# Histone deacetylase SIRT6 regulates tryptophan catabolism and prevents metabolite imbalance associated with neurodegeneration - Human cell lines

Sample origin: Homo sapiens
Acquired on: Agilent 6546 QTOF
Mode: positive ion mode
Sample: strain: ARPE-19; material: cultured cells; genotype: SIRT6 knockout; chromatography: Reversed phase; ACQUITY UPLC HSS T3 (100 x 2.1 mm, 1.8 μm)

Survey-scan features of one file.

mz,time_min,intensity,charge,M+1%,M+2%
706.370,6.91,7.8e6,1,1,-
705.940,6.91,7.7e6,1,6,-
823.931,6.91,6.7e6,1,1,-
823.429,6.91,6.7e6,3,137,-
706.513,6.91,4.7e6,-,-,-
617.949,6.91,3.8e6,-,-,-
988.113,6.91,3.7e6,1,12,-
618.074,6.91,3.6e6,-,-,-
988.313,6.91,3.6e6,1,6,-
705.796,6.91,2.9e6,1,46,-
987.912,6.91,2.7e6,1,31,-
618.199,6.91,2.7e6,-,-,-
617.823,6.91,2.7e6,2,65,-
988.513,6.91,2.7e6,1,5,-
706.655,6.91,2.6e6,-,-,-
823.261,6.91,2.6e6,-,-,-
824.263,6.91,2.3e6,-,-,-
988.714,6.91,1.7e6,-,-,-
987.711,6.91,1.1e6,-,-,-
617.697,6.91,1.1e6,1,18,-
618.449,6.91,7.4e5,-,-,-
618.574,6.91,4.4e5,-,-,-
549.399,6.91,3.8e5,-,-,-
549.510,6.91,3.6e5,-,-,-
992.507,6.91,3.1e5,-,-,-
549.287,6.91,3.0e5,3,97,-
992.708,6.91,2.9e5,-,-,-
593.905,6.91,2.4e5,-,-,-
992.908,6.91,2.4e5,-,-,-
992.307,6.91,2.3e5,-,-,-
594.105,6.91,2.2e5,-,-,-
549.733,6.91,1.8e5,-,-,-
593.704,6.91,1.6e5,-,-,-
864.034,6.95,4.2e5,1,19,-
863.891,6.95,3.9e5,1,27,-
864.177,6.95,3.7e5,1,29,-
863.748,6.95,3.4e5,1,37,-
864.320,6.95,3.2e5,1,47,-
160.042,6.95,2.9e5,-,-,-
864.463,6.95,2.4e5,1,87,-
863.604,6.95,2.2e5,1,83,-
756.156,6.95,2.2e5,2,50,-
756.031,6.95,2.1e5,2,68,-
756.281,6.95,2.0e5,1,15,28
178.053,6.95,1.8e5,-,-,-
865.606,6.97,3.3e5,1,67,17
245.186,6.99,1.0e6,1,14,-
866.036,6.99,5.1e5,1,14,10
865.893,6.99,4.8e5,1,21,12
866.179,6.99,4.6e5,1,12,10
865.750,6.99,4.3e5,1,36,13
866.322,6.99,3.8e5,1,13,13
866.465,6.99,2.8e5,1,19,17
130.159,7.02,2.5e6,1,10,-
421.225,7.02,2.0e5,2,58,-
421.476,7.02,1.8e5,-,-,-
869.174,7.04,3.6e5,-,-,-
349.183,7.04,3.1e5,1,20,-
869.030,7.04,2.1e5,-,-,-
913.472,7.04,2.1e5,1,16,-
913.616,7.04,1.9e5,1,12,-
913.329,7.04,1.8e5,1,28,-
913.186,7.04,1.6e5,1,48,-
869.462,7.06,8.3e5,-,-,-
869.318,7.06,5.6e5,-,-,-
913.759,7.06,1.7e5,1,9,-
870.037,7.08,2.3e6,1,10,-
869.894,7.08,2.2e6,1,17,-
870.180,7.08,2.1e6,1,7,-
869.750,7.08,1.9e6,1,30,-
870.322,7.08,1.8e6,1,5,-
869.606,7.08,1.4e6,1,58,3
870.465,7.08,1.3e6,1,4,-
761.407,7.08,4.8e5,1,7,-
761.282,7.08,4.7e5,2,65,-
761.532,7.08,4.5e5,1,5,-
761.157,7.08,4.1e5,2,96,-
761.031,7.08,2.6e5,1,53,-
761.907,7.08,2.2e5,-,-,-
760.905,7.08,1.6e5,-,-,-
457.111,7.10,5.6e5,1,19,-
153.138,7.12,3.4e5,-,-,-
247.144,7.12,1.6e5,-,-,-
246.170,7.14,4.5e6,1,15,2
873.183,7.14,2.5e5,-,-,-
873.758,7.16,7.6e5,1,20,-
873.614,7.16,7.2e5,1,32,-
873.900,7.16,7.1e5,1,15,-
874.043,7.16,6.5e5,-,-,-
873.471,7.16,6.2e5,1,47,-
874.185,7.16,5.3e5,-,-,-
873.328,7.16,4.5e5,1,88,11
773.329,7.20,2.2e5,1,34,-
171.099,7.25,1.3e6,1,8,-
149.117,7.25,3.7e5,1,7,-
246.170,7.27,3.4e6,1,15,2
265.154,7.27,2.7e5,1,19,-
174.022,7.29,4.1e5,1,7,5
393.209,7.29,2.0e5,1,23,-
245.186,7.31,4.5e6,1,13,-
171.099,7.39,6.2e5,1,9,-
362.241,7.41,1.3e6,1,21,3
340.259,7.41,4.5e5,1,21,-
215.125,7.43,1.7e5,1,14,-
266.138,7.45,4.9e5,1,16,-
377.145,7.45,3.2e5,1,23,-
437.235,7.45,1.7e5,-,-,-
245.186,7.50,9.3e5,1,14,-
140.068,7.50,1.8e5,-,-,-
209.128,7.52,2.9e5,1,14,-
118.086,7.60,8.3e5,-,-,-
180.065,7.60,7.7e5,1,12,-
202.047,7.60,1.8e5,1,16,-
175.034,7.62,2.2e5,1,6,-
335.107,7.66,2.6e7,1,28,5
357.087,7.66,9.2e5,1,18,5
258.169,7.68,2.4e5,1,18,-
260.131,7.70,4.5e5,1,16,5
180.101,7.70,2.5e5,-,-,-
203.139,7.70,2.1e5,1,12,-
202.083,7.70,1.8e5,1,13,4
274.110,7.77,1.6e5,1,17,5
219.112,7.79,2.9e5,1,15,-
279.170,7.79,1.7e5,1,23,-
475.324,7.85,2.0e5,1,30,-
120.055,7.89,1.9e5,-,-,-
260.185,7.89,1.7e5,-,-,-
174.112,7.91,2.4e5,1,10,-
281.095,7.96,4.6e5,-,-,-
276.126,7.98,2.6e5,-,-,-
766.699,7.98,1.7e5,-,-,-
766.776,7.98,1.6e5,-,-,-
381.100,8.02,4.8e5,2,35,-
260.185,8.02,1.9e5,-,-,-
845.297,8.04,1.7e5,-,-,-
845.154,8.04,1.6e5,-,-,-
845.225,8.04,1.6e5,-,-,-
194.081,8.06,5.4e6,1,12,-
216.063,8.06,1.6e6,1,11,-
232.037,8.06,3.8e5,-,-,-
76.039,8.06,2.8e5,-,-,-
409.136,8.06,2.7e5,-,-,-
991.251,8.08,7.7e5,1,6,9
991.189,8.08,7.6e5,1,4,10
991.314,8.08,7.6e5,1,8,7
991.125,8.08,7.3e5,-,-,-
991.377,8.08,6.8e5,1,11,7
991.062,8.08,6.2e5,2,60,-
991.439,8.08,5.9e5,1,17,8
933.001,8.08,5.2e5,1,6,7
932.942,8.08,5.0e5,1,6,8
933.060,8.08,5.0e5,1,8,6
932.883,8.08,4.7e5,-,-,-
933.119,8.08,4.6e5,1,11,7
990.999,8.08,4.4e5,2,109,-
933.178,8.08,4.0e5,1,18,6
932.823,8.08,3.9e5,1,6,12
933.237,8.08,3.1e5,1,26,8
991.626,8.08,2.8e5,1,53,12
990.936,8.08,2.7e5,1,19,35
932.764,8.08,2.6e5,1,8,18
933.296,8.08,2.4e5,1,33,-
881.223,8.08,2.3e5,-,-,-
881.279,8.08,2.2e5,-,-,-
991.688,8.08,2.0e5,1,66,18
881.168,8.08,2.0e5,-,-,-
933.354,8.08,1.9e5,1,45,-
932.707,8.08,1.6e5,1,15,30
174.112,8.10,1.8e5,-,-,-
881.112,8.10,1.8e5,-,-,-
272.185,8.14,1.7e5,-,-,-
272.131,8.21,5.3e5,1,16,-
204.123,8.25,2.3e5,1,11,-
260.185,8.27,9.0e5,1,14,-
304.211,8.29,2.9e5,1,19,-
321.598,8.35,4.9e5,2,32,-
198.127,8.35,3.1e5,1,20,-
291.115,8.39,6.3e5,1,19,-
130.159,8.46,4.6e5,-,-,-
140.068,8.52,2.1e5,1,6,-
309.127,8.60,1.6e7,1,16,4
331.108,8.60,1.3e6,1,18,6
639.227,8.60,8.7e5,1,37,13
347.082,8.60,3.5e5,1,21,15
617.245,8.60,2.6e5,1,37,-
355.063,8.62,1.5e6,1,22,5
238.107,8.62,1.6e5,-,-,-
375.098,8.67,1.1e6,1,18,5
705.224,8.67,3.6e5,-,-,-
727.206,8.67,3.1e5,1,36,16
391.071,8.67,2.5e5,1,20,15
353.117,8.69,1.7e7,1,18,4
335.105,8.69,1.2e6,1,19,6
218.211,8.85,1.9e5,-,-,-
185.115,9.00,7.4e6,1,9,-
163.133,9.00,2.6e6,1,10,-
180.159,9.00,5.1e5,-,-,-
107.070,9.00,2.8e5,-,-,-
201.088,9.00,2.6e5,-,-,-
160.042,9.02,7.0e5,-,-,-
357.087,9.02,5.4e5,1,20,-
335.105,9.02,5.1e5,1,19,-
691.185,9.02,2.3e5,-,-,-
988.529,9.10,2.3e5,1,9,8
933.778,9.10,1.6e5,1,28,-
988.588,9.12,2.6e5,1,15,-
988.706,9.12,2.5e5,1,30,10
988.647,9.12,2.5e5,1,19,9
988.765,9.12,2.1e5,1,43,15
988.470,9.12,1.9e5,-,-,-
988.824,9.12,1.9e5,1,58,18
229.141,9.23,2.4e5,-,-,-
241.068,9.33,1.5e6,1,10,3
236.112,9.33,4.7e5,1,11,-
159.065,9.33,3.9e5,-,-,-
257.042,9.33,2.7e5,-,-,-
456.125,9.38,1.4e6,1,23,10
332.242,9.40,4.7e5,1,20,-
288.216,9.46,3.1e5,-,-,-
207.099,9.48,4.8e5,-,-,-
456.125,9.52,3.1e5,1,24,-
669.203,9.52,2.7e5,1,39,-
328.193,9.69,2.4e5,1,22,-
425.137,9.86,3.4e5,1,25,-
528.179,9.96,1.5e6,1,32,8
550.161,9.96,1.1e6,1,31,8
353.116,9.96,3.5e5,1,20,-
566.134,9.96,1.8e5,1,37,-
687.214,10.06,3.5e5,1,36,15
335.106,10.21,5.3e6,1,20,5
357.088,10.21,5.0e6,1,20,5
691.186,10.21,3.2e6,1,37,14
160.042,10.21,1.6e6,1,7,5
373.061,10.21,9.5e5,1,19,12
176.070,10.21,4.0e5,1,12,-
352.132,10.21,3.8e5,1,20,-
380.163,10.21,3.4e5,1,23,-
360.274,10.29,3.6e5,1,24,-
528.179,10.32,4.1e5,1,30,-
550.160,10.32,1.8e5,1,33,-
687.214,10.34,4.7e5,1,38,15
266.172,10.36,8.0e5,1,13,-
244.190,10.36,6.9e5,1,15,-
316.248,10.40,2.0e5,1,22,-
144.138,10.44,1.8e5,-,-,-
200.164,10.61,1.6e5,-,-,-
299.109,10.73,1.8e5,1,15,-
213.146,10.80,4.6e5,1,12,-
343.295,10.98,2.1e5,1,25,-
345.086,11.15,2.0e6,1,25,4
207.135,11.15,3.1e5,1,14,-
227.125,11.21,3.2e5,1,13,-
344.279,11.28,1.6e5,1,24,-
158.154,11.46,8.4e5,1,10,-
172.169,11.48,2.3e6,1,12,-
158.154,11.63,1.2e6,1,10,-
271.187,11.71,1.7e5,-,-,-
657.233,11.71,1.7e5,-,-,-
122.081,11.74,2.1e5,-,-,-
309.130,11.99,5.5e5,1,17,-
172.169,12.03,4.9e5,1,13,-
258.279,12.19,1.8e5,1,22,-
304.299,12.24,2.9e5,1,26,-
398.241,12.45,4.4e6,1,25,4
393.286,12.45,4.0e6,1,26,4
421.317,12.45,3.6e6,1,27,4
773.492,12.45,1.4e6,1,48,13
376.259,12.45,1.2e6,1,24,4
414.214,12.45,5.5e5,1,24,9
768.537,12.45,3.1e5,1,48,-
796.568,12.45,2.1e5,-,-,-
91.504,12.57,2.9e5,-,-,-
186.185,12.68,2.6e5,-,-,-
209.190,12.74,1.4e6,1,16,2
191.179,12.74,4.9e5,1,17,-
153.127,12.74,2.7e5,1,12,-
135.117,12.74,1.9e5,1,13,-
90.507,12.78,7.6e5,-,-,-
184.985,12.88,1.7e5,-,-,-
111.020,12.90,2.1e5,-,-,-
284.331,13.07,8.9e5,1,19,2
214.216,13.39,6.2e5,1,15,-
64.026,13.41,2.9e5,-,-,-
140.068,13.47,4.4e5,1,6,-
64.016,13.49,5.9e6,1,3,-
279.158,13.59,1.8e5,-,-,-
312.362,13.74,5.4e5,1,24,3
370.200,13.78,3.2e5,1,27,-
347.124,13.78,3.0e5,1,25,-
105.042,13.87,1.7e5,1,6,-
313.234,13.93,2.4e5,1,20,4
790.557,13.97,2.0e5,-,-,-
243.135,14.05,1.6e5,1,19,-
219.174,14.53,1.7e5,1,21,-
281.172,14.55,2.3e6,1,18,2
259.190,14.55,7.7e5,1,15,-
304.247,14.55,4.8e5,1,20,-
124.087,14.70,1.7e5,1,8,-
144.982,14.72,4.9e5,1,4,42
301.140,14.72,2.7e5,1,21,-
279.158,14.72,1.8e5,1,18,-
60.044,14.76,4.0e5,-,-,-
256.263,14.85,3.3e5,1,21,-
270.242,14.87,8.6e5,1,17,2
425.214,15.31,5.8e5,1,23,-
448.290,15.31,4.5e5,1,26,-
644.493,15.47,1.8e5,1,42,10
600.467,15.52,3.1e5,1,31,7
605.422,15.52,1.7e5,1,36,8
556.441,15.58,4.3e5,1,32,8
561.396,15.58,2.7e5,1,33,7
512.415,15.62,6.0e5,1,30,6
517.370,15.62,3.7e5,1,30,6
473.344,15.64,6.0e5,1,28,6
468.389,15.64,5.9e5,1,28,5
496.420,15.64,2.8e5,1,31,6
452.393,15.66,3.1e5,1,29,5
429.318,15.68,1.0e6,1,25,4
385.292,15.68,6.0e5,1,23,3
408.368,15.68,4.7e5,1,25,5
424.362,15.68,4.4e5,1,25,4
380.336,15.68,3.4e5,1,25,4
341.265,15.87,5.2e5,1,20,3
364.341,15.87,3.4e5,1,24,-
297.239,15.87,3.4e5,1,21,-
658.508,16.14,2.5e5,-,-,-
614.482,16.18,3.9e5,1,38,-
417.297,16.20,6.0e5,1,26,5
570.456,16.20,5.6e5,1,33,8
440.372,16.20,5.1e5,1,27,5
373.270,16.20,4.0e5,1,27,4
461.323,16.20,2.0e5,1,30,6
412.341,16.20,1.9e5,1,29,5
526.430,16.25,7.8e5,1,31,8
482.404,16.27,8.3e5,1,28,-
422.383,16.29,6.5e5,1,25,4
438.378,16.29,6.3e5,1,26,-
394.352,16.29,5.3e5,1,25,-
378.357,16.29,4.1e5,1,25,4
444.337,16.29,3.6e5,-,-,-
619.437,16.31,2.2e5,1,35,9
575.412,16.35,3.5e5,1,31,8
531.386,16.39,5.0e5,1,29,-
554.461,16.39,1.7e5,1,33,8
487.360,16.41,8.8e5,1,27,-
510.435,16.41,3.4e5,-,-,-
443.333,16.43,1.4e6,-,-,-
399.307,16.43,1.0e6,1,23,4
355.281,16.43,6.4e5,-,-,-
466.409,16.43,4.1e5,-,-,-
350.326,16.43,1.7e5,1,24,-
413.265,16.66,2.6e5,1,28,-
436.341,16.66,1.9e5,1,32,7
584.472,16.96,2.1e5,1,34,-
540.446,17.00,2.9e5,1,34,6
545.401,17.00,2.1e5,1,31,6
413.323,17.02,4.3e5,1,25,4
501.375,17.02,3.3e5,1,30,6
496.419,17.02,3.1e5,1,29,6
452.393,17.02,2.6e5,1,29,5
408.367,17.02,2.0e5,1,30,5
457.349,17.04,6.2e5,1,27,5
369.297,17.04,2.6e5,1,29,4
101.071,17.12,3.9e5,1,5,-
102.127,17.14,4.0e5,-,-,-
612.503,17.21,2.3e5,1,38,9
568.477,17.23,4.6e5,1,33,8
74.096,17.23,1.7e5,1,5,-
436.399,17.25,1.2e6,1,28,5
480.425,17.25,9.3e5,1,30,6
524.451,17.25,7.5e5,1,32,7
708.510,17.25,4.0e5,1,48,13
938.836,17.25,2.4e5,1,65,25
864.762,17.25,2.1e5,1,60,-
912.820,17.25,1.6e5,1,59,21
392.373,17.27,8.9e5,1,24,4
64.016,17.48,1.2e7,1,2,-
90.976,17.48,1.7e6,1,1,-
226.951,17.48,4.5e5,1,4,-
158.964,17.48,4.1e5,1,3,-
105.042,17.48,3.8e5,1,5,-
118.086,17.56,4.3e6,1,6,-
140.068,17.56,1.3e6,1,6,-
156.042,17.56,8.8e5,1,6,8
136.061,17.56,2.8e5,1,7,-
829.481,17.56,1.9e5,1,51,-
144.982,17.73,1.2e6,1,5,46
790.557,17.75,3.7e5,1,48,13
308.090,17.75,3.4e5,1,14,6
145.170,17.75,2.3e5,1,9,-
223.988,17.77,1.8e5,1,19,5
64.026,17.79,2.8e5,-,-,-
117.138,17.81,1.7e5,-,-,-
90.507,17.90,8.2e6,-,-,-
184.985,17.90,4.6e6,1,6,38
91.505,17.90,2.9e6,-,-,-
111.020,17.90,2.3e6,-,-,-
112.018,17.90,9.8e5,-,-,-
143.959,17.90,6.9e5,1,4,39
91.008,17.90,5.9e5,-,-,-
